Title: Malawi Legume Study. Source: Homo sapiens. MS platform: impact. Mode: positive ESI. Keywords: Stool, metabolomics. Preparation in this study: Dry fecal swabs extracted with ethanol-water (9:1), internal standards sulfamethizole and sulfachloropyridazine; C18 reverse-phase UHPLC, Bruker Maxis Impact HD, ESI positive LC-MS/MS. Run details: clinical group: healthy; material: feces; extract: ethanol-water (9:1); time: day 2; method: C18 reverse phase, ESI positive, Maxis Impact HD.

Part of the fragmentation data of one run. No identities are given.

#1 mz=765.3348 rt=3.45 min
m/e	Relative
765.3294	4462
763.3184	1714
748.2743	395
740.9610	468
718.2856	358
717.3032	468
706.9654	530
705.9804	395
678.0033	345
669.0375	407
651.9736	358
643.2726	407
642.2703	493
641.2536	431
622.0292	789
591.3157	481
587.3181	727
521.2037	1159
520.2055	2873
519.1981	9999
507.1727	358
473.1896	703
468.9550	358
455.0446	604
450.1508	456
437.1305	358
436.9961	345
386.1807	395
385.1797	1048
343.1636	1665
335.9694	382
310.1518	382
270.1101	431
269.1338	358
246.9247	358
201.0967	382

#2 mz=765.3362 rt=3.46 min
m/e	Relative
765.3325	4104
763.3156	2553
715.0061	495
714.2927	428
694.3600	468
678.0052	495
643.2695	521
642.2668	909
640.2352	401
622.0335	388
604.9804	454
532.6885	374
521.2198	722
520.1960	2473
519.1953	9999
519.1444	762
502.1951	374
498.7744	414
455.5524	401
441.0027	454
431.1626	374
418.3335	428
413.1653	401
385.1741	842
344.9888	468
343.1677	2433
337.1076	388
326.1572	388
283.1520	1056
243.1683	521
213.9961	428
210.1179	388
189.2070	361
177.0287	428
164.0738	495
123.0948	374

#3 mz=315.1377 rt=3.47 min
m/e	Relative
315.1366	1340
313.2365	461
299.1339	527
297.1135	923
287.1389	1164
274.9252	395
256.1550	461
255.1138	1758
251.1158	681
228.1255	967
227.1200	1538
227.0206	461
225.1007	813
214.0884	461
212.0915	352
211.0878	417
209.1032	527
199.1235	1318
198.0999	527
173.1037	439
173.0858	681
172.1066	461
167.0600	395
155.0091	505
151.1989	417
150.0610	1780
149.0590	9999
120.0732	549
114.0662	505
106.0410	395
105.0305	1999
102.0922	373
94.0622	461

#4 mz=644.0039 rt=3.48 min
m/e	Relative
644.0114	9999
642.3749	198
641.9905	191
641.5202	254
641.4498	431
641.1053	219
641.0074	1492
640.9568	170
640.9290	184
622.0212	226
610.5771	219
603.1127	219
603.0366	374
602.9417	205
602.0251	551
590.0175	240
578.1619	205
562.0160	170
558.8497	226
529.0553	254
518.0009	353
486.9920	269
477.9299	262
475.1770	170
468.2021	170
466.8546	170
464.1885	184
401.0704	226
396.4693	162
393.1083	226
382.1552	162
332.9519	162
295.9581	205
291.0042	191
251.1556	177
207.0934	177

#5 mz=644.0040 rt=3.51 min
m/e	Relative
644.0082	9999
642.0054	519
641.5074	1146
641.0086	2165
639.9333	419
621.9900	337
605.5055	282
602.0198	1957
584.9365	264
582.0258	391
569.8420	291
565.5305	255
525.2545	291
518.0007	446
517.0090	264
467.5590	291
464.0023	282
449.1026	227
419.0795	218
403.0233	218
387.0589	382
372.1447	218
337.1678	282
329.0158	227
316.9909	264
309.0525	246
293.9303	209
288.9746	246
286.1132	264
282.0975	382
271.0141	337
264.0642	364
263.0911	300
262.0540	218
212.9960	309
212.8570	327

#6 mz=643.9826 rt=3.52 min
m/e	Relative
641.5081	5057
641.4782	3597
641.0179	6964
630.9953	3147
625.2231	2584
620.9027	2584
616.6558	3147
612.9741	2471
603.0137	4719
602.0267	9999
597.9656	2809
589.8751	3370
577.4646	2696
562.0021	2471
545.4967	3259
540.0012	4607
512.9052	3708
499.1215	3034
475.0000	2471
473.9726	2584
457.9926	3370
403.9865	2696
402.6703	2584
372.8863	3147
328.1445	2584
302.1201	2471
297.9871	2809
272.1237	3034
267.0765	4046
261.0031	2584
256.1299	3370
255.1136	3370
200.0224	3259
189.0547	2584
186.9617	3259
136.9252	2471

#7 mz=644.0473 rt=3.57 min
m/e	Relative
641.5084	3931
641.3478	4162
641.0070	3816
637.9700	1965
630.2857	2138
619.9570	1734
617.8727	1503
603.9499	1793
602.0224	9999
601.9492	1676
519.0130	1561
510.5882	1503
490.6701	1850
453.2014	1503
447.1504	1445
438.8118	1850
427.9890	1734
427.1037	1503
411.9836	1676
373.9657	1329
360.0064	2313
358.1595	1965
352.0228	1561
337.1953	1618
336.9509	3065
326.9441	2023
296.9333	1503
287.9443	1387
253.0741	1445
251.1195	1387
205.9604	2428
189.0389	1676
179.1099	1850
168.0048	1329
164.9306	1734
138.9867	1908

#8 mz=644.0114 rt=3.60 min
m/e	Relative
644.0098	9999
641.4962	276
641.0050	1492
640.6758	141
622.0463	243
619.9664	124
602.0161	649
588.3242	146
581.9230	211
564.1747	157
522.7911	130
520.4969	141
510.1544	157
501.9694	146
499.0072	130
497.9489	130
485.4617	124
480.0016	184
479.5464	195
478.9352	124
472.0445	146
465.2036	189
416.3290	162
373.0308	135
372.9704	130
311.0906	195
301.9898	173
261.9708	135
245.9730	146
240.0131	135
230.2288	141
227.1074	119
221.1429	178
188.9923	119
162.0109	124
90.8985	157

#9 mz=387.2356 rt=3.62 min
m/e	Relative
387.2372	9999
382.3373	980
371.2648	1237
370.8306	1443
368.1680	825
366.9675	1185
353.2528	1959
347.0774	1495
342.9430	1700
331.2187	1185
323.1150	1340
320.0622	1031
308.9853	1134
305.1108	1598
299.1935	876
292.9509	1185
278.9523	1083
275.2025	1340
265.0104	1031
261.1407	980
259.0829	1134
257.0908	1340
253.9067	825
253.1990	1031
248.9663	1289
237.9444	1495
235.0774	1340
209.1929	876
201.7931	1185
200.1071	825
199.1466	1185
192.0218	1083
169.1003	1649
159.1121	928

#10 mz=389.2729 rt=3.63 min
m/e	Relative
387.2372	9999
372.2625	2544
371.2582	9691
370.8441	893
357.3967	825
355.9569	893
353.2464	9345
325.2583	790
322.8607	1031
313.9532	962
310.6645	790
306.9799	859
297.8696	1031
280.2244	859
273.2021	1065
261.1889	1065
255.1816	825
246.9191	928
245.1539	1512
245.0685	1134
231.1683	859
229.1582	1649
225.1612	1272
220.0261	962
207.1431	893
201.9764	790
197.1364	1031
197.1104	893
179.0872	997
159.1196	859
157.1046	2680
146.1042	790
135.1128	825
121.0597	790
119.0893	1100
85.0633	997

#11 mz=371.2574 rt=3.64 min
m/e	Relative
367.0063	4443
360.0141	6049
355.9494	4443
353.8242	3828
353.2592	9999
349.0004	5678
337.1139	4567
325.3952	3950
311.9419	3579
308.0074	3950
271.9256	3457
268.9307	4938
265.9518	3332
254.9241	3703
247.9334	7157
246.0562	3828
245.9350	4814
243.9343	5185
229.9214	3332
212.9156	4443
211.1488	5185
188.0012	3457
157.0946	3579
147.1161	3703
120.9778	6542

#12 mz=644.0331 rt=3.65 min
m/e	Relative
641.9633	3494
641.4958	4853
641.0026	9999
639.9874	3009
622.0388	3398
603.0158	3105
602.0204	4077
582.0258	2814
581.0038	2329
542.1046	2718
532.4412	2232
491.9312	2232
490.9729	2135
482.0962	2329
476.0023	3203
445.2804	2524
435.9952	2621
419.9712	3105
403.0207	2718
388.9474	2814
364.9014	2913
357.9362	2426
320.0408	2232
311.9231	2329
292.0323	3784
291.0269	2718
287.9539	2232
271.1091	2913
263.0650	2621
241.9449	2329
200.0383	3105
188.0737	2621
159.0066	3688
155.1064	3009
128.9535	3299
127.0517	2426

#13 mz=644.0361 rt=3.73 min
m/e	Relative
642.0123	1027
641.5058	4524
641.2984	1634
640.9981	9999
637.1053	1065
627.4318	1065
617.9617	875
602.0203	3993
594.9759	1027
562.0110	1292
551.2407	1027
540.0098	912
520.2883	1027
518.9129	836
512.4925	875
456.0179	836
432.9891	988
420.1578	912
392.9671	1103
374.0834	1027
364.8784	836
349.9559	836
331.1375	951
316.9856	1103
294.9710	1065
283.0935	836
270.0017	875
266.9319	1825
265.0069	1140
259.0071	875
250.9235	1027
243.0847	875
229.1357	836
219.1075	1179
167.9617	836
132.9660	912

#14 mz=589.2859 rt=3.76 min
m/e	Relative
587.2960	1302
587.0421	341
558.0226	378
467.2372	353
465.2273	676
464.2130	1048
345.1725	558
344.1691	1822
343.1664	9999
211.1255	570
180.1015	353
162.0910	341

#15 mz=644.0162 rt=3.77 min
m/e	Relative
644.0109	9999
641.5373	364
641.0065	2185
624.4633	271
610.9440	260
602.0179	1144
601.2340	427
572.6353	239
566.4835	291
562.1172	239
558.0085	260
541.8055	312
538.0098	333
499.9875	229
491.7105	229
465.6561	343
437.8940	354
422.9911	229
417.1465	250
412.9675	281
395.9725	281
390.0879	260
381.6999	281
377.1668	375
371.8716	323
357.0659	260
346.0950	250
330.1583	260
321.0248	281
270.9234	489
265.9517	250
254.9878	260
240.0966	239
236.0543	302
202.1256	239
183.1105	250

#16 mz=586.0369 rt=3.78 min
m/e	Relative
558.0118	442
466.2332	343
465.2156	328
464.2145	343
344.1692	1791
343.1660	9999
343.1226	518
283.1474	435
113.8702	351

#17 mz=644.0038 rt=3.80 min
m/e	Relative
644.0095	9999
640.9993	1307
624.3558	533
614.1691	533
602.0079	1017
597.8483	702
587.7270	605
582.0322	726
561.9838	533
537.4294	605
534.0620	557
532.2755	774
448.1781	896
431.0555	533
429.0642	654
411.9844	508
406.1465	581
400.9518	533
337.1068	774
330.1646	847
328.1662	533
327.1437	508
325.2460	774
310.2644	629
306.9404	702
299.0206	533
270.9205	508
269.1443	1258
256.9182	508
236.9301	799
216.9964	654
187.1508	871
173.0250	823
167.9307	557
150.0811	847
133.0849	896

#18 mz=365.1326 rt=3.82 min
m/e	Relative
365.1366	9999
363.1698	1180
361.2628	555
329.0102	1180
325.0806	729
319.9357	590
317.0034	833
301.1657	764
297.9449	590
297.0309	590
289.9860	590
289.1080	625
271.1465	729
268.9562	729
263.9431	660
259.0600	1007
257.1315	1284
212.8657	729
206.0116	625
205.1217	729
197.0199	903
190.0430	1007
175.0744	555
159.0204	625
157.0233	660
143.0840	660
136.0582	590

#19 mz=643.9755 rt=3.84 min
m/e	Relative
641.5131	2053
641.0057	9999
640.8552	1590
622.0388	2979
613.7361	2251
603.0523	2781
602.0621	2251
602.0206	4967
585.9368	1655
583.0137	1721
562.0106	1590
551.9965	1523
551.0765	1523
524.6396	1854
481.5880	1854
468.7615	1920
467.0336	2383
467.0059	2583
466.2026	3112
463.0407	1523
415.0016	1920
397.3114	2053
393.9694	1655
337.1079	2516
331.1649	1920
328.1846	1920
327.1717	2251
318.2005	2451
255.1611	1655
254.9262	2451
226.1575	1590
222.1441	2649
210.9199	1721
168.9704	1590
142.9360	1854
136.0762	2251

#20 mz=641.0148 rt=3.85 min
m/e	Relative
615.0463	1818
602.9877	3358
602.0153	9999
568.7855	1539
564.0234	1539
562.0128	1469
555.1927	2588
546.0154	1469
544.6104	1818
537.1337	2029
524.9898	1609
505.9922	1609
499.1361	1609
479.9550	2029
473.1491	2378
462.3319	1888
438.9685	1609
426.7166	2029
418.0298	1539
415.3180	1469
414.9493	1469
411.9514	1749
406.1199	1469
383.4617	1749
337.1071	1469
329.1402	1469
328.7683	2657
327.9953	1469
288.9287	1539
273.9510	1609
258.9674	1539
246.9922	1469
230.0225	1539
226.9411	1469
204.0124	1399
187.0220	1959

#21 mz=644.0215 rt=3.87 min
m/e	Relative
642.0323	4367
641.5091	6890
641.0101	8445
637.9829	2523
622.0031	2135
607.2538	2426
603.0393	3009
602.9353	2135
602.0170	9999
599.0492	2329
583.0309	2232
582.2755	2621
521.2435	2718
517.1790	3398
500.0014	3687
495.7270	2621
488.8850	2135
485.2823	2815
441.1691	2426
428.9693	3687
416.3484	2329
380.7984	2038
378.1243	2329
336.9466	2426
333.1439	3106
330.0403	2038
270.9176	2038
270.2077	2815
265.1013	2135
229.2006	2718
224.9801	2329
209.0738	2912
208.0616	3106
169.1004	2621
149.0627	2232
131.9537	2621

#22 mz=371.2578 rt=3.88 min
m/e	Relative
371.2618	7309
356.2697	1415
354.2568	2217
353.2504	9999
348.7141	2029
348.6729	2406
348.0060	4480
331.9474	2546
329.7023	1698
317.2371	1368
307.9715	1650
303.3474	1792
297.9426	1462
293.9453	1368
289.0435	1510
269.9370	1462
257.9561	1415
250.9205	1792
247.9329	1415
245.1514	2595
223.1489	2217
209.1526	1510
204.9772	1368
199.1457	1510
160.1192	1462
159.1173	3491
101.9733	1368

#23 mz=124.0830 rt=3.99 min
m/e	Relative
124.0859	9999
122.0283	466
115.0048	621
105.0122	687
99.9492	443
84.9407	399
84.0170	865
83.9688	576
83.0598	466

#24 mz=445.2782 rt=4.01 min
m/e	Relative
445.2774	9999
442.2549	485
440.0188	697
421.9453	788
404.9644	606
391.1701	606
389.0132	909
377.0013	576
375.9947	606
369.0336	637
363.3727	485
346.1194	879
343.9969	545
343.2009	515
331.2070	515
327.0675	1061
301.2002	1000
274.9645	1212
271.1549	727
253.1920	697
202.1132	666
201.1190	1484
195.0622	909
180.0152	909
159.0075	788
150.0592	545
117.0532	1061

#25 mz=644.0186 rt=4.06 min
m/e	Relative
644.0091	9999
641.5029	628
641.0059	1372
625.1503	487
622.0720	410
602.0232	1012
597.0247	269
554.3013	295
519.9647	320
484.7198	410
469.2921	359
465.9684	577
441.7065	372
419.9744	474
406.9211	282
397.9166	320
384.0143	269
361.0063	282
336.9846	372
330.9322	308
313.0796	308
309.9481	410
301.0116	282
292.9193	269
289.9470	372
285.1838	308
271.9246	487
254.9274	320
245.0658	282
244.9821	384
243.0006	282
239.1753	269
237.1237	346
223.0038	449
133.0862	372
83.0193	295

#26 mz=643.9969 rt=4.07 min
m/e	Relative
642.3716	797
641.6508	797
641.5060	3754
641.2643	797
641.1008	863
641.0034	9999
638.0067	1561
622.0320	830
603.0371	1030
602.0201	1594
601.9407	897
556.2008	930
541.3698	764
540.0380	964
525.4556	930
520.4751	1163
515.2133	897
502.2461	930
500.9023	1030
484.7324	797
481.1630	797
465.1258	863
450.2285	1229
446.8301	830
433.3371	863
416.3517	1129
373.2658	863
371.9679	1329
355.1159	764
254.9296	964
235.9695	830
224.0453	731
191.0778	930
187.9676	863
185.0165	1063
85.0643	863

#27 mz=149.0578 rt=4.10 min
m/e	Relative
149.0611	9999
142.0353	1016
115.0738	721
109.0059	1410
105.0314	2032

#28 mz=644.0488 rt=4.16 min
m/e	Relative
642.0131	3714
641.4996	3714
640.9973	9999
622.0280	3569
612.2764	1857
609.3140	1571
602.0279	5570
563.9197	1571
554.8454	3070
541.6693	1642
538.0161	1642
533.0089	2215
530.6341	1785
517.6227	2714
514.9690	2000
499.1627	1857
498.0006	1928
494.9578	1713
487.1175	1642
476.8654	1642
435.9885	2928
403.0247	1642
397.1606	1785
325.7767	1571
311.0071	1642
308.8968	2141
294.9325	1785
268.1996	2286
248.9284	2928
245.9111	1499
244.9966	1642
215.9619	2070
196.0233	2286
189.0025	1642
183.0161	1642
177.1120	1857

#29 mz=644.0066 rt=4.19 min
m/e	Relative
644.0099	9999
641.9282	273
640.9984	1203
640.9323	475
640.4466	233
629.9783	243
615.7875	445
609.3799	233
603.0248	233
602.0091	445
595.0230	273
588.1666	243
583.0407	222
576.0227	273
568.3047	253
552.2618	273
542.9531	222
522.9942	384
521.9796	243
504.9296	283
461.6711	222
452.9740	253
415.2810	243
413.3283	323
405.1776	222
403.0059	303
386.4442	374
337.1018	222
332.8481	243
329.9397	243
317.0024	293
271.0182	243
253.1977	293
245.0741	273
168.1067	354
125.9919	243

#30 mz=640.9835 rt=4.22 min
m/e	Relative
637.3602	4267
622.0240	3867
611.9160	2534
602.0218	9999
595.7807	2800
590.5923	3332
564.1147	3200
544.5914	3332
479.5501	4799
475.0065	2666
465.2465	2666
459.0484	2800
451.9185	2932
433.9846	3601
425.2974	2666
403.1061	3066
398.0048	3733
377.2928	3332
346.1493	3066
338.6843	3733
333.9507	2534
319.9938	2932
290.9247	2534
281.0828	3601
278.0400	3066
268.0450	3066
252.1183	2534
219.0219	2800
205.0826	2932
198.1167	3332
190.1252	3332
175.0389	2800
169.0266	2666
162.9178	6264
157.0827	3999
121.0985	2400

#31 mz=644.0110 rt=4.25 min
m/e	Relative
644.0117	9999
641.0014	1992
625.6223	293
624.2460	342
623.0346	330
609.2954	293
602.0277	1284
599.0067	293
587.9821	281
566.1145	318
542.0114	306
527.0381	440
497.2756	318
489.7558	391
481.0363	281
471.1428	330
469.1301	306
453.5229	318
430.1534	355
419.7229	831
419.1078	318
415.1113	367
414.3005	257
413.9671	281
335.0151	269
333.9525	281
322.1533	379
310.9542	293
292.9730	355
216.0502	281
211.1508	257
208.0519	293
202.0103	342
177.0261	391
167.0129	306
120.9691	440

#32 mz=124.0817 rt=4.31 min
m/e	Relative
124.0851	9999
96.0456	449
84.0482	818

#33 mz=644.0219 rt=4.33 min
m/e	Relative
644.0167	9999
642.2592	378
641.9970	361
641.5196	670
641.4881	721
641.0105	1959
637.9734	721
623.0605	498
603.0189	515
599.2279	550
580.9851	412
567.7318	481
552.0866	584
542.0167	395
499.0067	412
470.1550	361
469.3806	532
456.7482	412
451.0472	481
439.1771	430
425.0300	447
319.0549	412
289.9446	412
286.0410	361
251.0314	464
245.1258	344
231.0933	481
210.9262	498
207.0175	327
204.0831	378
199.1223	584
183.1011	498
165.0338	344
162.9176	378
137.0063	327
115.0369	532

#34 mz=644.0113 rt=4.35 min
m/e	Relative
644.0134	9999
642.3606	455
641.5136	349
641.0024	1578
606.8336	334
602.9725	349
602.0321	501
601.3457	470
587.0488	349
583.0267	440
582.0182	395
562.7960	395
554.1206	349
520.0027	334
518.1380	364
517.2206	410
498.0094	395
453.9815	395
392.0169	774
386.4182	395
381.3205	926
379.9645	334
347.1775	379
328.2089	395
323.1161	440
291.9441	410
288.2386	379
269.9389	349
258.1221	516
164.9203	379
152.0568	501
145.0378	379
141.0533	364
120.9801	319
100.8514	379
80.0515	531

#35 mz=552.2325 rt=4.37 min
m/e	Relative
530.2188	4829
529.2161	9999
512.2071	1883
511.2146	2602
507.2965	925
494.2083	1815
493.2103	2123
493.1847	2739
483.5559	925
483.1398	822
466.0469	788
449.2682	1267
432.2405	1061
431.2231	1267
413.2313	4279
401.2277	959
397.2058	890
396.2462	1061
395.2282	1610
335.1548	1267
303.1267	1233
291.0993	925
265.0987	788
254.2008	822
253.1099	925
241.1386	1438
231.1285	959
214.0919	1506
180.0964	753
179.0430	753
172.9476	1096
169.0978	822
169.0789	788
135.1182	856
84.0428	822
81.0675	890

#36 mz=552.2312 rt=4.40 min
m/e	Relative
531.2247	1120
530.2141	2318
529.2076	9999
517.6118	703
512.1746	989
511.2104	4687
495.1127	807
494.1874	677
493.1887	3410
469.0525	1250
458.7505	755
449.2726	755
442.0555	625
432.2500	781
431.2470	3723
424.5201	859
413.2378	3957
407.3567	781
403.1312	833
397.1170	625
396.1995	625
395.2251	1719
394.2232	755
372.2462	729
371.0128	651
369.2392	625
349.0664	625
332.0410	755
327.1675	703
310.9453	729
265.1080	703
215.1828	1120
171.0261	755
161.1347	651
131.0295	886
107.0863	599

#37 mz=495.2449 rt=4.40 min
m/e	Relative
495.2470	903
493.0997	836
479.4805	736
477.2274	1772
465.2643	803
450.9695	1037
447.8680	769
442.8452	669
415.2723	1171
412.0331	1271
399.9525	602
398.2594	1171
397.2730	9999
397.2032	936
395.2619	769
393.1413	602
367.1432	803
363.1669	602
362.0071	1338
353.2535	669
344.9062	1171
335.1737	836
335.0397	803
330.1631	568
314.1214	1037
295.1699	702
287.1043	736
281.1191	769
262.1169	702
226.0114	736
224.0958	803
221.1125	1305
190.0135	903
187.9044	1103
95.0908	936
90.9770	736

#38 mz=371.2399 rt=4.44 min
m/e	Relative
371.2444	9999
369.3797	1753
360.0168	3545
355.9480	2430
355.2751	2191
349.0061	3784
348.7136	1952
348.2827	1434
345.1741	1235
342.0407	1514
340.0106	1355
338.0001	2231
329.1932	1633
328.9955	1235
281.9433	1315
271.9662	1315
269.9388	2071
265.9407	1235
254.9232	1434
247.9336	1952
243.9337	1394
207.9559	1195
195.0956	1832
156.9974	1355

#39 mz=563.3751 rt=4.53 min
m/e	Relative
563.3834	9999
561.2243	959
561.1813	681
550.2407	681
529.2172	712
515.0025	681
514.1960	619
505.2387	650
500.0685	712
498.9869	650
495.0723	867
487.5378	743
485.4301	836
477.3118	650
469.0881	805
462.2178	929
447.1710	836
429.2664	743
416.9108	836
405.1526	836
401.9493	650
392.0440	1300
383.9573	619
375.2111	619
371.0694	619
319.9810	959
306.9580	774
298.0273	681
296.0951	650
292.2020	712
262.0626	1083
226.0854	712
158.0118	774
153.0282	650
131.0876	650
103.0527	836

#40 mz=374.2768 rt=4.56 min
m/e	Relative
374.2735	1284
357.2728	495
356.2671	3591
355.2636	9999
355.2164	818
338.2577	530
337.2534	583
319.2399	660
273.1835	689
255.2016	365
254.2012	965
253.1944	418
247.1692	453
245.1536	871
241.1977	500
239.1786	1572
227.1823	607
227.1409	336
225.1666	542
215.1769	536
214.1667	471
213.1632	818
211.1468	412
207.1343	348
201.1253	330
199.1479	854
185.1307	341
183.1133	377
173.1341	559
171.1166	636
159.1154	671
157.0999	548
147.1163	353
145.1042	306
131.0861	377
101.0577	336
